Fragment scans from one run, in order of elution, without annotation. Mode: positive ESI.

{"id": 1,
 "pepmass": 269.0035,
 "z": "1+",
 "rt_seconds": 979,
 "mz": [57.0717,69.0719,70.0672,71.0876,72.0828,81.0720,83.0877,86.0986,91.0565,95.0878,97.1035,98.9776,104.9947,105.0722,109.1037,115.0890,116.0731,120.0833,149.0262,151.0269,153.0427,167.0223,169.0380,183.1529,185.0332,186.9990,195.1167,211.1479,212.1432,217.1116,229.1589,235.1225,245.1325,249.1894,254.1658,269.0035],
 "intensity": [17.64,8.33,96.53,14.18,12.81,8.34,10.03,21.53,7.84,10.86,8.26,7.45,100.00,17.91,7.73,17.97,14.44,10.91,26.78,10.33,8.10,14.93,15.99,10.95,17.05,44.75,13.38,14.61,8.84,7.26,55.96,51.71,7.94,8.00,12.47,60.99]}

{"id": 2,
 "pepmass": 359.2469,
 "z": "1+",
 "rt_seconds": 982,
 "mz": [57.0717,64.9793,70.0671,71.0876,72.0828,80.9500,86.0986,89.0619,91.0564,93.0389,104.9946,105.0722,115.0891,116.0731,120.0833,133.0886,149.0262,183.1528,186.9989,197.1321,211.1481,212.1433,215.1431,217.1377,229.1589,230.1626,244.1336,244.9588,245.1331,251.1549,269.0034,284.9775,326.2134,332.3371,351.3071,359.2468],
 "intensity": [8.89,6.21,100.00,7.92,13.28,5.89,22.91,6.67,12.16,5.36,42.58,5.35,23.90,11.46,7.20,6.74,12.16,17.07,54.98,6.07,19.02,10.08,7.24,8.39,63.96,6.73,11.74,8.00,5.74,5.54,76.56,9.06,5.97,12.10,6.50,69.04]}

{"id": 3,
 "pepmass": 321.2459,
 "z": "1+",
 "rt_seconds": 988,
 "mz": [57.0717,67.0562,69.0719,70.0671,71.0511,71.0875,72.0828,81.0720,83.0877,85.1033,86.0986,91.0564,95.0877,97.1034,104.9945,109.1036,115.0890,116.0730,120.0832,149.0262,183.1527,186.9989,211.1482,212.1430,215.1429,217.1376,229.1590,230.1624,244.1335,244.9583,253.2572,269.0034,284.9777,285.0146,286.1849,321.2469],
 "intensity": [20.70,8.62,12.30,100.00,9.12,19.20,16.21,12.96,13.29,11.54,25.71,12.94,16.26,12.31,32.30,10.96,27.29,16.37,9.74,24.21,17.90,45.80,19.97,10.97,10.97,11.56,82.47,8.07,13.78,8.09,21.62,78.08,8.20,9.01,11.35,16.32]}

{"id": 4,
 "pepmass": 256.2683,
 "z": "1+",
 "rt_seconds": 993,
 "mz": [57.0718,69.0719,70.0671,71.0876,72.0828,74.0621,83.0877,85.1033,86.0986,88.0779,89.0620,91.0564,95.0877,97.1034,102.0937,104.9946,110.0737,115.0891,116.0731,120.0834,149.0262,183.1527,186.9989,195.1165,197.1324,211.1481,212.1432,215.1431,217.1377,229.1589,230.1623,244.1337,245.1333,251.1551,254.1660,256.2682],
 "intensity": [8.05,2.47,37.18,5.55,4.73,3.33,3.03,2.49,8.38,9.64,2.55,2.11,2.44,2.02,4.93,19.75,2.30,5.80,4.10,3.12,4.96,4.53,12.43,5.09,2.16,4.85,3.09,2.49,2.55,24.89,2.95,3.17,2.60,2.32,4.54,100.00]}

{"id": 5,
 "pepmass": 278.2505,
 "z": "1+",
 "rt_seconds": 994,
 "mz": [57.0717,69.0718,70.0671,71.0875,74.0621,86.0986,88.0779,102.0937,104.9946,115.0890,116.0730,149.0262,186.9989,195.1165,229.1589,256.2682,257.2717,269.0032,278.2506],
 "intensity": [10.36,4.19,20.36,6.17,4.54,7.90,11.82,8.64,12.62,5.70,4.32,9.23,7.34,5.61,18.32,100.00,17.93,10.61,4.34]}

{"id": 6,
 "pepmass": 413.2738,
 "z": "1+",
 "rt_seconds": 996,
 "mz": [70.0671,71.0705,72.0828,73.0488,80.9499,84.0829,86.0986,89.0619,91.0565,91.0596,104.9946,115.0890,116.0730,120.0833,149.0261,155.0844,160.0376,169.1368,183.1527,186.9990,197.1322,211.1481,212.1433,215.1430,217.1376,229.1589,230.1625,244.1336,269.0034,326.2137,351.3068,359.0353,359.2467,360.1979,369.3182,413.2733],
 "intensity": [100.00,4.54,8.44,7.61,5.02,5.14,15.71,4.65,5.00,6.08,33.98,28.76,7.67,8.89,5.40,4.55,5.56,5.24,15.15,33.86,5.73,14.82,7.42,4.73,6.48,44.38,4.78,9.25,34.81,4.59,8.90,5.38,13.81,8.92,5.13,7.53]}

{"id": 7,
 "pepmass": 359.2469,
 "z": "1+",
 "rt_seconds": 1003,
 "mz": [57.0717,69.0719,70.0672,71.0876,72.0828,81.0720,83.0877,85.1034,86.0986,91.0564,93.0388,95.0878,97.1035,104.9947,109.1036,115.0891,116.0731,120.0833,149.0263,183.1528,186.9990,211.1480,212.1433,215.1430,217.1377,229.1590,230.1625,244.1337,269.0034,299.0673,313.2795,332.3373,351.3075,353.2726,354.2761,359.2467],
 "intensity": [35.40,10.77,100.00,24.82,13.26,11.56,9.69,14.53,24.17,18.65,7.19,17.50,7.51,32.93,12.35,30.83,11.81,9.70,14.71,17.68,39.01,18.48,11.22,8.86,9.74,71.78,7.60,14.25,45.12,9.92,17.24,13.27,13.16,47.90,9.53,50.54]}

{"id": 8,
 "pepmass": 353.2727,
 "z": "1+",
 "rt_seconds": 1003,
 "mz": [57.0718,69.0719,70.0672,71.0876,72.0828,81.0720,83.0877,85.1033,86.0986,91.0564,93.0390,95.0878,104.9946,109.1037,115.0891,116.0731,120.0833,149.0264,169.1369,183.1528,186.9990,211.1482,212.1434,215.1431,217.1377,229.1590,230.1628,244.1336,245.1329,251.1548,263.1439,269.0035,313.2796,332.3375,351.3079,353.2727],
 "intensity": [24.68,6.79,100.00,18.47,16.08,9.31,8.03,11.60,22.29,11.10,5.87,12.73,20.32,8.64,22.89,11.10,6.52,9.95,6.00,13.93,21.06,17.13,8.97,8.75,9.25,64.50,7.07,13.09,6.95,5.73,5.76,27.93,15.38,7.78,5.80,48.14]}

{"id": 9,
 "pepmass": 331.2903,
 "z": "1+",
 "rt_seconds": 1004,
 "mz": [55.0560,57.0354,57.0718,67.0562,69.0719,70.0672,71.0876,72.0828,81.0720,83.0877,85.1033,86.0986,91.0564,95.0878,97.1034,104.9946,109.1036,115.0891,116.0730,123.1193,149.0263,183.1528,186.9989,211.1481,212.1432,215.1430,217.1374,229.1589,239.2413,244.1336,269.0034,282.2843,299.0671,304.2668,313.2793,314.2826],
 "intensity": [14.38,13.27,83.94,14.64,29.57,100.00,62.35,16.13,30.76,36.60,39.26,25.78,16.13,44.43,26.22,19.73,23.89,29.88,19.65,13.29,14.69,19.01,20.59,24.16,10.30,9.53,9.75,93.80,13.53,15.54,40.87,15.92,25.34,15.70,70.90,16.05]}

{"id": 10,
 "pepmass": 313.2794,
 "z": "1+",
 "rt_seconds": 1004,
 "mz": [55.0560,57.0354,57.0717,67.0562,69.0719,70.0671,71.0876,72.0828,81.0720,83.0877,85.1033,86.0986,89.0619,91.0564,95.0878,97.1035,104.9946,109.1036,111.1192,115.0890,116.0731,121.1038,123.1194,149.0262,183.1528,186.9990,211.1479,229.1589,239.2412,247.2464,257.2522,269.0033,282.2842,299.0670,304.2663,313.2793],
 "intensity": [16.36,14.38,100.00,18.03,39.38,76.42,76.76,18.24,38.60,51.22,48.93,24.10,10.68,13.16,59.18,34.84,30.42,36.91,18.99,26.22,14.42,10.89,20.78,19.68,14.11,20.84,15.71,63.13,17.30,12.89,10.17,31.25,31.35,27.42,19.89,93.95]}

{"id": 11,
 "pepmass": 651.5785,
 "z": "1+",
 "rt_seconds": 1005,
 "mz": [57.0717,64.9793,67.0562,70.0672,71.0705,71.0876,72.0828,80.9499,81.0720,83.0877,85.1034,86.0985,89.0619,95.0878,104.9946,110.0738,115.0891,116.0731,116.0923,133.0886,160.0375,183.1526,186.9990,211.1479,217.1375,229.1590,244.1337,269.0034,273.1235,351.3069,352.2907,353.2727,360.1982,369.3175,377.3229,651.5786],
 "intensity": [5.77,6.57,4.33,91.94,4.09,5.08,4.76,5.22,4.78,4.73,4.36,8.65,8.72,5.98,26.10,4.54,100.00,14.31,5.86,5.08,4.62,7.64,23.77,5.39,4.55,12.24,8.84,26.05,6.57,13.94,5.53,4.76,4.11,8.39,5.37,11.81]}

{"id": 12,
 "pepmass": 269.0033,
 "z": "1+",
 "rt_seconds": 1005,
 "mz": [57.0718,67.0562,69.0719,70.0672,71.0876,72.0828,81.0720,83.0876,85.1033,86.0986,91.0564,95.0878,97.1034,104.9946,109.1036,111.1192,115.0890,116.0731,120.0832,123.1195,137.1351,149.0262,183.1527,186.9990,195.1166,211.1482,215.1431,229.1589,230.1625,239.2414,244.1340,245.1324,251.1550,254.1659,257.2521,269.0034],
 "intensity": [55.91,9.30,16.85,100.00,46.56,13.37,27.00,29.35,27.03,21.51,9.44,38.75,20.87,62.89,23.57,10.46,19.93,19.04,9.97,12.60,7.43,21.62,12.21,30.47,16.92,16.32,11.29,71.53,7.52,27.17,9.42,8.86,7.85,15.66,7.75,37.92]}

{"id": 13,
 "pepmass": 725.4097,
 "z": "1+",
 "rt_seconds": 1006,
 "mz": [57.0717,64.9793,69.0719,70.0671,71.0705,71.0875,72.0828,80.9499,81.0719,83.0876,86.0985,89.0619,95.0877,97.1035,104.9946,109.1034,115.0890,116.0730,116.0924,133.0885,137.0709,160.0374,183.1528,186.9990,229.1590,244.1334,269.0034,273.1238,351.3068,360.1967,369.3179,377.3233,395.3337,555.2985,651.5786],
 "intensity": [8.48,6.82,4.16,100.00,5.99,4.23,4.86,6.47,6.01,4.56,7.15,7.80,6.93,4.36,21.88,4.42,98.44,15.65,5.84,4.11,6.08,5.04,4.45,21.28,11.04,6.30,21.72,6.09,11.50,4.03,7.57,7.69,4.57,4.21,6.14]}

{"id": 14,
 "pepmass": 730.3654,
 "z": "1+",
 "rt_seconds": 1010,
 "mz": [57.0718,64.9794,70.0672,71.0876,80.9500,86.0986,89.0620,95.0879,104.9947,115.0891,116.0731,116.0924,133.0887,137.0712,160.0376,183.1526,186.9990,229.1591,244.1338,244.9584,269.0035,273.1243,284.9779,351.3070,360.1982,369.3181,377.3233,395.3338,413.2746,433.0123,515.0184,555.3022,563.5139,651.5781,685.4491,730.3652],
 "intensity": [9.08,8.03,100.00,7.20,6.28,7.68,12.62,9.51,29.05,95.41,13.40,6.28,6.87,5.94,6.19,5.89,32.52,21.83,18.05,6.67,53.96,6.95,8.32,11.35,10.13,9.09,8.35,5.77,7.44,11.38,5.87,5.86,5.81,8.75,5.98,8.44]}

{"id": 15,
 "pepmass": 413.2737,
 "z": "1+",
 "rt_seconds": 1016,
 "mz": [57.0717,70.0671,72.0828,84.0829,86.0986,91.0565,104.9946,110.0736,115.0891,116.0731,120.0833,169.1370,183.1527,186.9989,197.1321,211.1480,212.1432,217.1375,229.1589,230.1626,244.1337,245.1330,263.1436,269.0034,351.3069,359.2466,360.1982,369.3178,377.3229,413.2739],
 "intensity": [4.02,100.00,7.71,4.81,14.55,4.49,26.20,4.53,32.74,8.54,6.12,4.44,14.86,22.79,4.70,12.01,7.17,5.99,43.73,4.04,10.76,4.32,4.05,24.35,7.52,11.35,7.01,5.77,5.84,6.70]}

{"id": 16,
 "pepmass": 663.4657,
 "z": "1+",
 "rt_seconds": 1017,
 "mz": [57.0717,59.0623,69.0719,70.0671,71.0875,81.0720,83.0876,86.0986,95.0878,97.1034,104.9946,115.0890,116.0731,183.1527,186.9989,229.1589,244.1337,269.0033,327.0840,351.3067,369.3177,377.3226,383.1474,395.3341,439.2111,440.2148,495.2746,496.2778,551.3383,552.3422,563.5134,564.5171,607.4018,608.4056,651.5777,652.5827],
 "intensity": [14.90,9.11,6.48,95.46,7.69,9.21,7.98,7.07,11.79,7.22,18.81,100.00,14.87,8.13,16.28,15.67,9.52,25.78,6.55,12.51,8.65,9.16,14.73,6.25,27.25,7.92,47.51,13.73,23.44,10.47,28.59,14.67,19.15,8.93,15.31,6.72]}

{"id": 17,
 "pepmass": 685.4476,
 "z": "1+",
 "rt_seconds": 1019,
 "mz": [57.0717,59.0623,67.0562,69.0719,70.0671,71.0875,72.0828,81.0720,83.0876,86.0986,95.0878,104.9946,115.0890,116.0730,183.1529,186.9989,229.1588,269.0034,327.0841,351.3069,369.3179,377.3228,383.1474,384.1506,439.2110,440.2134,495.2747,496.2777,551.3386,552.3408,563.5129,564.5168,607.4022,608.4056,651.5779,685.4473],
 "intensity": [19.24,5.55,6.32,5.76,100.00,5.96,5.60,8.25,6.97,7.91,8.85,14.29,76.42,11.49,6.38,12.52,15.93,13.87,12.70,7.23,5.11,5.40,23.23,5.88,31.40,8.29,47.27,14.65,21.47,7.46,18.60,8.16,15.75,5.61,7.76,34.77]}

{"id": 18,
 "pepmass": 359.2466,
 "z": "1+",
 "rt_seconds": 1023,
 "mz": [57.0717,59.0623,69.0467,70.0671,71.0875,72.0828,74.0985,86.0986,89.0619,91.0564,93.0388,104.9946,115.0890,116.0730,120.0833,149.0262,169.1367,183.1527,186.9988,195.1164,197.1322,211.1481,212.1432,215.1429,217.1375,229.1589,230.1624,244.1336,245.1325,257.1334,263.1435,269.0033,326.2134,332.3372,351.3069,359.2466],
 "intensity": [9.45,12.90,7.65,100.00,7.53,12.88,6.03,21.56,6.20,12.24,8.28,17.81,32.74,12.08,6.97,8.06,6.74,19.31,23.61,6.01,7.47,19.24,12.90,9.23,8.51,83.11,9.24,12.23,7.50,5.83,7.79,38.75,9.03,13.05,8.52,61.47]}

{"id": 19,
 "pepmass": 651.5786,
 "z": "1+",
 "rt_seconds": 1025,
 "mz": [57.0717,59.0623,69.0467,70.0672,74.0985,81.0720,83.0876,86.0986,95.0878,104.9946,115.0890,116.0731,183.1528,186.9989,211.1481,229.1588,244.1336,269.0034,327.0843,351.3071,369.3184,377.3232,383.1476,384.1504,395.3344,439.2112,440.2146,495.2749,496.2783,497.2809,551.3384,552.3419,563.5143,607.4019,608.4055,651.5784],
 "intensity": [22.55,18.01,6.08,78.52,5.61,5.84,5.61,7.01,7.02,10.64,79.35,11.25,6.68,14.31,5.71,16.28,9.19,19.98,12.56,10.47,5.62,7.12,34.20,8.63,5.69,61.08,17.21,100.00,34.57,5.96,52.93,20.26,11.87,42.82,17.99,11.17]}

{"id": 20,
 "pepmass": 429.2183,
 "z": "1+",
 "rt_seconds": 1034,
 "mz": [57.0718,59.0623,70.0672,71.0876,72.0828,86.0986,104.9946,110.0736,115.0890,116.0731,120.0834,136.0783,136.9752,169.1368,182.9814,183.1527,186.9990,197.1322,211.1481,212.1433,215.1432,217.1376,229.1589,230.1626,244.1337,263.1435,269.0034,317.0908,351.3067,355.0764,360.1976,377.3233,385.1851,395.3336,413.2741,429.2184],
 "intensity": [5.36,5.83,100.00,5.18,9.95,18.03,24.99,5.35,38.35,8.47,7.84,4.77,7.94,6.56,4.94,15.92,27.47,6.64,15.77,10.22,5.84,7.06,51.17,5.04,13.76,5.77,33.42,11.49,5.68,5.68,9.77,8.18,11.95,5.08,8.09,33.67]}

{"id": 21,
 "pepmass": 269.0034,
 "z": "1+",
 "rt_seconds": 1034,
 "mz": [57.0717,59.0623,70.0671,71.0875,72.0828,86.0986,91.0564,104.9946,110.0737,115.0890,116.0730,120.0833,136.9752,149.0261,164.9706,169.1367,181.1370,182.9816,183.1528,185.1684,186.9989,195.1165,197.1323,211.1481,212.1432,215.1429,217.1376,229.1589,230.1625,235.1234,244.1336,245.1329,251.1550,254.1658,263.1436,269.0033],
 "intensity": [9.20,6.84,100.00,9.55,14.49,24.83,5.40,64.21,7.97,20.24,20.15,9.99,25.95,9.53,9.42,5.91,5.65,45.21,15.93,8.64,34.59,14.12,7.06,20.41,12.76,12.48,8.86,98.39,12.56,5.08,10.16,11.03,7.23,9.14,8.03,40.09]}

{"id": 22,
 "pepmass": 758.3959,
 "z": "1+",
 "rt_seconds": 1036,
 "mz": [57.0718,59.0623,67.0561,69.0467,69.0719,70.0671,71.0875,73.0487,81.0719,86.0986,89.0620,95.0878,97.1035,104.9946,115.0890,116.0730,119.0881,186.9987,217.1372,225.0469,229.1589,237.0832,239.0995,269.0034,299.0668,355.0760,356.0773,359.0345,360.1982,377.3221,385.1852,429.0959,433.0125,495.2725,555.3005,685.4473],
 "intensity": [19.87,25.37,12.05,11.72,11.52,100.00,13.98,11.76,16.50,12.38,10.68,16.44,11.14,16.20,60.45,13.65,14.32,17.57,10.57,9.90,36.35,11.76,14.39,40.31,20.64,36.57,12.10,15.82,15.62,9.92,23.21,17.64,10.71,9.99,13.66,16.33]}

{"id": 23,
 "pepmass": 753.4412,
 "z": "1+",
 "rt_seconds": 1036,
 "mz": [57.0717,59.0623,67.0562,69.0468,70.0671,71.0876,72.0829,81.0720,86.0986,89.0619,95.0878,97.1034,104.9946,115.0890,116.0730,119.0881,183.1526,186.9990,229.1589,237.0838,239.0994,244.1334,245.1332,269.0032,273.1237,299.0672,355.0763,356.0772,359.0357,360.1980,377.3231,381.3045,385.1852,429.0964,555.2998,685.4474],
 "intensity": [10.49,17.31,7.40,8.56,100.00,8.51,7.14,9.92,11.25,7.68,12.67,8.00,20.08,39.01,9.78,9.44,9.36,20.54,32.01,9.24,9.18,11.13,8.18,34.67,7.13,15.23,26.00,8.28,9.03,12.29,7.34,7.12,18.29,11.92,11.93,18.90]}

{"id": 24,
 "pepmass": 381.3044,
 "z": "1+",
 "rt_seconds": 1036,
 "mz": [57.0717,70.0671,71.0875,72.0828,81.0719,85.1033,86.0986,91.0564,93.0389,95.0878,104.9946,115.0890,116.0731,120.0832,183.1527,186.9989,197.1322,211.1481,212.1432,215.1431,217.1376,229.1589,230.1626,244.1336,245.1327,257.1331,263.1435,269.0032,327.2333,332.3369,341.3111,359.2466,360.1980,360.2501,377.3232,381.3043],
 "intensity": [16.39,100.00,12.67,10.30,5.74,8.64,20.12,10.28,6.76,9.14,20.35,30.20,10.04,6.34,18.52,18.92,5.80,18.66,11.29,8.81,7.41,74.27,7.22,15.19,6.93,5.94,6.14,26.56,5.87,9.93,15.12,30.52,13.13,6.59,7.06,36.18]}

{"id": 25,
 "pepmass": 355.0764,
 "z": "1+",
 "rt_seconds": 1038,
 "mz": [57.0717,59.0622,70.0671,72.0828,73.0488,74.0484,75.0457,86.0986,91.0596,92.0592,93.0389,104.9945,115.0890,116.0731,120.0833,169.1368,183.1527,186.9988,197.1322,211.1480,212.1431,215.1430,217.1376,229.1589,230.1624,244.1337,245.1327,268.9832,269.0033,285.0147,286.0146,287.0115,299.0669,326.2132,332.3369,355.0762],
 "intensity": [4.82,4.24,64.75,9.63,97.56,4.66,4.06,16.26,100.00,5.43,6.66,7.97,15.86,8.39,5.86,4.41,11.80,9.06,4.96,13.64,6.84,5.32,6.93,55.62,7.42,8.21,4.62,7.89,14.56,82.57,18.01,11.88,8.39,4.90,8.49,57.67]}

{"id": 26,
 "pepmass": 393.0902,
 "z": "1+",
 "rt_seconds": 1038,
 "mz": [70.0671,72.0828,73.0488,74.0484,75.0457,86.0986,91.0596,92.0591,93.0388,104.9946,115.0890,116.0730,183.1528,186.9989,211.1481,212.1432,217.1377,229.1589,230.1627,244.1337,268.9833,269.0034,285.0147,286.0146,287.0113,299.0671,355.0763,356.0766,357.0734,359.2467,360.1982,360.2498,385.1851,393.0904],
 "intensity": [50.10,5.38,93.95,4.32,4.18,8.87,100.00,4.84,5.64,10.38,13.99,4.96,6.40,13.05,7.79,4.98,4.19,31.81,4.28,5.99,10.33,17.64,73.78,15.87,10.20,8.01,36.35,12.84,6.90,26.00,5.33,4.95,8.20,5.04]}

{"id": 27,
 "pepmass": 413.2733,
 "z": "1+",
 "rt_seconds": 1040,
 "mz": [59.0622,70.0671,72.0828,73.0488,86.0986,91.0596,104.9946,110.0736,115.0890,116.0730,120.0833,169.1368,183.1528,186.9989,197.1321,211.1481,212.1432,215.1428,217.1377,229.1589,230.1625,244.1337,245.1329,263.1435,268.9831,269.0033,285.0147,286.0148,287.0119,299.0673,355.0761,356.0764,359.2468,360.1981,385.1852,413.2735],
 "intensity": [5.56,100.00,10.36,55.27,17.85,57.28,12.94,5.80,25.27,8.72,7.18,5.88,15.33,14.49,6.27,16.49,8.54,6.23,7.87,55.32,6.74,14.50,5.31,5.82,5.72,20.41,37.62,10.72,6.63,5.69,18.29,8.12,15.10,11.17,9.05,6.48]}

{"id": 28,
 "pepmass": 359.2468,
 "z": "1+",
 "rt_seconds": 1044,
 "mz": [57.0717,59.0622,70.0671,71.0875,72.0828,73.0488,86.0986,91.0564,91.0596,93.0388,104.9946,115.0890,116.0730,120.0833,149.0261,169.1368,183.1526,186.9989,211.1480,212.1432,215.1429,217.1375,229.1588,230.1625,244.1335,245.1330,251.1548,269.0032,285.0147,286.0144,299.0674,301.1464,326.2136,332.3369,355.0762,359.2467],
 "intensity": [10.05,7.32,100.00,11.43,13.55,30.49,22.47,9.91,31.08,6.62,17.66,23.22,12.12,7.53,37.79,7.57,16.97,17.18,25.32,11.90,11.31,9.93,88.77,9.04,15.89,7.11,7.14,22.61,25.42,6.02,6.16,6.65,7.77,7.67,21.04,29.13]}

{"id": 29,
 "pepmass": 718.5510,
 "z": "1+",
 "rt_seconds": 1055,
 "mz": [57.0717,59.0623,67.0562,69.0467,69.0718,70.0671,71.0875,72.0828,81.0720,83.0876,85.1033,86.0985,95.0878,97.1034,104.9946,109.1035,115.0890,116.0731,120.0833,120.9686,160.0374,164.0113,183.1527,186.9989,229.1589,239.0991,244.1337,269.0032,299.0669,355.0762,555.3007,577.5290,578.5327,647.4703,648.4742,655.5499],
 "intensity": [23.77,9.41,8.74,6.63,13.17,100.00,14.86,7.90,16.76,12.38,9.46,8.16,22.03,10.63,15.87,12.68,53.86,6.90,7.29,23.51,6.57,23.19,7.87,18.86,20.46,6.23,10.26,18.47,8.56,13.01,6.19,46.24,19.34,9.80,6.42,6.24]}

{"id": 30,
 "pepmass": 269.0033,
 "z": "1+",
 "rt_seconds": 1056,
 "mz": [57.0717,59.0623,70.0671,71.0876,72.0828,86.0986,91.0565,104.9946,110.0736,115.0890,116.0730,120.0833,149.0262,169.1366,181.1368,183.1528,185.1683,186.9989,195.1165,197.1324,211.1481,212.1431,215.1431,217.1378,229.1589,230.1624,235.1230,244.1335,244.9586,245.1327,251.1413,251.1549,254.1657,257.1331,263.1436,269.0034],
 "intensity": [4.94,5.30,100.00,4.36,12.98,21.68,4.71,65.53,6.96,20.32,17.70,8.11,9.47,4.56,6.27,14.56,7.78,32.37,13.09,6.81,18.25,12.47,10.81,6.46,81.15,11.99,4.51,11.11,4.81,9.30,4.81,6.91,12.82,4.71,6.06,40.84]}

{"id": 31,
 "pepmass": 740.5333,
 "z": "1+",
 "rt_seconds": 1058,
 "mz": [55.0561,57.0718,59.0623,67.0562,69.0719,70.0672,71.0876,81.0720,83.0876,85.1033,86.0986,89.0619,95.0878,97.1034,104.9946,109.1036,115.0891,120.9686,121.1037,123.1193,135.1196,164.0114,186.9989,229.1589,244.1340,269.0035,299.0670,355.0762,377.3226,429.0970,555.2989,577.5297,578.5330,579.5370,599.5134,740.5332],
 "intensity": [8.30,33.06,14.81,16.20,20.41,79.00,23.10,25.71,26.17,14.16,6.83,6.70,36.87,18.70,22.49,22.01,41.16,32.89,8.46,7.09,6.81,37.96,18.76,18.90,9.91,23.78,10.90,16.52,6.28,7.73,8.40,100.00,45.83,12.54,7.67,16.66]}

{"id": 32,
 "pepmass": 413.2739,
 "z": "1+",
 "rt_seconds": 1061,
 "mz": [59.0622,70.0671,72.0829,86.0986,104.9946,110.0735,115.0890,116.0732,120.0833,164.0113,169.1368,183.1528,186.9990,197.1323,211.1481,212.1434,215.1431,217.1377,229.1589,230.1628,244.1336,245.1340,251.1548,257.1332,263.1436,269.0033,326.2133,329.2489,341.2422,359.2467,360.1981,360.2499,383.2349,385.1853,409.1916,413.2741],
 "intensity": [6.65,100.00,8.74,18.01,23.93,5.62,27.29,8.97,9.56,8.88,8.10,19.98,26.00,8.71,23.69,11.52,8.03,9.70,85.25,7.21,18.51,7.20,6.49,7.12,5.80,32.64,7.02,16.59,7.02,29.64,13.51,6.21,5.72,9.99,6.61,12.26]}

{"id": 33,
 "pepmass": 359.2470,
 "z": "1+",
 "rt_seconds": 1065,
 "mz": [57.0717,69.0719,70.0672,71.0876,72.0828,81.0720,83.0877,85.1033,86.0986,91.0565,95.0879,97.1034,104.9946,115.0891,116.0731,120.0834,149.0264,169.1371,183.1528,186.9990,197.1322,211.1481,212.1434,215.1431,217.1376,229.1590,230.1626,244.1338,245.1333,269.0034,326.2135,329.2488,332.3376,338.3478,341.2425,359.2472],
 "intensity": [13.22,12.15,100.00,14.23,14.97,7.26,13.33,10.06,22.31,11.31,6.84,10.31,13.21,18.63,9.75,8.31,8.81,6.45,17.49,15.30,7.24,19.89,8.59,7.62,9.00,71.63,7.30,13.31,7.34,18.07,7.15,17.96,11.14,12.83,8.17,28.86]}

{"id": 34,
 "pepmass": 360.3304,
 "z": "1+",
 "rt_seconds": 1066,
 "mz": [55.0561,57.0718,69.0719,70.0672,71.0876,72.0829,81.0720,83.0877,85.1034,86.0986,91.0565,95.0878,97.1035,100.0780,104.9947,109.1037,111.1193,115.0891,116.0731,120.0834,121.1038,135.1195,149.0262,149.1354,183.1529,186.9990,211.1481,212.1434,217.1378,229.1590,244.1337,269.0035,321.3213,329.2487,338.3480,360.3303],
 "intensity": [10.16,20.12,27.08,100.00,20.72,14.54,14.54,25.39,11.08,22.60,11.10,16.80,23.99,9.14,15.78,11.37,11.27,19.82,9.73,8.91,10.34,10.81,9.64,8.64,16.24,11.49,21.51,11.00,8.43,65.33,10.26,23.41,12.15,15.65,38.60,63.48]}

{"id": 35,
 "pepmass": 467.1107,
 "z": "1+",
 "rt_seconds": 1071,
 "mz": [70.0671,72.0828,73.0489,74.0484,86.0986,91.0596,92.0592,104.9946,115.0890,149.0477,167.0586,168.0572,183.1527,186.9989,211.1481,223.0679,225.0471,229.1589,244.1336,269.0034,282.2844,324.9922,341.0233,343.0031,355.0764,359.0349,360.0351,360.1979,361.0322,362.0327,413.2741,429.0965,430.0976,467.1104],
 "intensity": [46.90,4.58,97.71,5.80,6.73,100.00,5.00,7.03,8.26,33.08,49.95,4.17,8.89,7.76,8.03,4.04,21.75,26.90,6.13,9.11,5.58,9.05,11.17,11.29,5.20,89.16,30.00,5.26,19.57,4.81,4.62,11.24,5.19,47.17]}

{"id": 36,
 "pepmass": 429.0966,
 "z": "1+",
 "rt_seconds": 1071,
 "mz": [70.0671,73.0488,86.0985,91.0596,104.9946,115.0890,149.0477,167.0586,186.9990,223.0677,225.0471,229.1588,269.0033,324.9923,341.0232,343.0029,359.0348,360.0350,361.0322,362.0322,429.0963],
 "intensity": [22.90,81.05,4.76,75.15,4.41,5.01,27.91,43.33,5.03,4.81,16.02,13.07,7.64,8.30,10.89,7.98,100.00,31.25,20.34,4.35,21.30]}

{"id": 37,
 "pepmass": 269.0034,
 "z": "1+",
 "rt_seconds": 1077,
 "mz": [57.0717,59.0622,70.0671,71.0875,72.0828,86.0986,104.9946,110.0737,115.0891,116.0730,120.0833,136.0783,149.0261,169.1368,181.1369,183.1528,185.1684,186.9990,195.1166,197.1322,209.1324,211.1481,212.1431,213.1638,215.1430,217.1376,229.1589,230.1624,235.1484,244.1336,245.1327,251.1550,254.1659,257.1332,263.1435,269.0033],
 "intensity": [4.11,4.96,100.00,6.40,17.49,25.34,63.43,8.05,18.19,22.53,8.37,4.51,9.42,5.36,5.06,14.70,8.13,26.73,11.23,6.16,4.43,20.73,10.42,4.16,12.09,7.37,99.46,11.82,5.09,13.16,9.38,6.95,10.63,5.94,9.12,32.23]}

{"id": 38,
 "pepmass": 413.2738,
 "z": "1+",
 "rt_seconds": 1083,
 "mz": [59.0623,70.0672,71.0706,72.0828,84.0829,86.0986,91.0596,104.9947,110.0737,115.0891,116.0731,120.0834,155.0845,169.1369,183.1528,186.9990,197.1322,211.1482,212.1434,215.1431,217.1377,229.1590,230.1626,244.1338,245.1332,251.1550,257.1331,263.1437,269.0035,326.2137,359.2469,360.1982,360.2500,371.1697,385.1854,413.2738],
 "intensity": [4.52,100.00,4.82,9.07,5.65,17.70,4.24,14.73,5.50,15.70,9.96,6.82,4.91,6.38,17.27,18.49,7.06,16.69,8.64,7.92,8.84,64.16,8.28,15.66,5.76,5.32,5.37,4.80,23.39,5.77,26.46,13.09,5.29,4.31,5.71,16.64]}

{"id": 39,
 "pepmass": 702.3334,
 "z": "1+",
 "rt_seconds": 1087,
 "mz": [59.0623,70.0672,72.0828,81.0720,86.0986,95.0878,104.9946,109.1036,115.0891,116.0731,120.0833,132.0835,147.0792,155.0845,169.1368,183.1529,184.0770,186.9990,197.1324,211.1481,217.1377,227.1069,229.1590,244.1338,245.1324,269.0035,273.1236,284.9778,355.0760,360.1979,383.2363,385.1846,433.0131,555.3018,603.5462,702.3325],
 "intensity": [7.02,100.00,7.86,5.38,10.46,7.26,28.52,5.72,19.91,5.73,7.61,7.59,5.85,5.68,7.82,10.98,7.54,26.44,5.41,8.20,8.40,5.46,27.29,19.49,7.15,36.35,6.68,6.88,6.74,8.23,8.18,5.51,6.35,6.87,7.24,9.81]}

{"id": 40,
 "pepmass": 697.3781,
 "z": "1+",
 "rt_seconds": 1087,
 "mz": [57.0718,59.0623,69.0718,70.0672,71.0876,72.0828,81.0720,83.0877,86.0986,95.0879,97.1035,104.9946,109.1037,115.0891,116.0731,169.1367,183.1529,184.0770,186.9990,197.1324,211.1480,217.1375,227.1070,229.1589,244.1338,245.1337,269.0034,355.0764,360.1983,383.2365,385.1860,433.0123,473.2818,555.3005,603.5455,674.3962],
 "intensity": [7.70,12.55,5.94,100.00,6.63,9.04,8.56,6.71,14.01,9.14,7.74,17.77,6.42,23.56,6.96,8.73,11.83,9.15,21.98,7.93,9.05,8.98,6.28,31.25,27.10,6.22,39.09,8.47,12.45,7.82,7.33,8.22,7.67,12.60,12.19,9.00]}

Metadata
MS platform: Q Exactive
Preparation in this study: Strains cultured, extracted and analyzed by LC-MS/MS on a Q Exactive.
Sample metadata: run type: pooled QC
Study: Tiny Earth JGI strains Batch 1
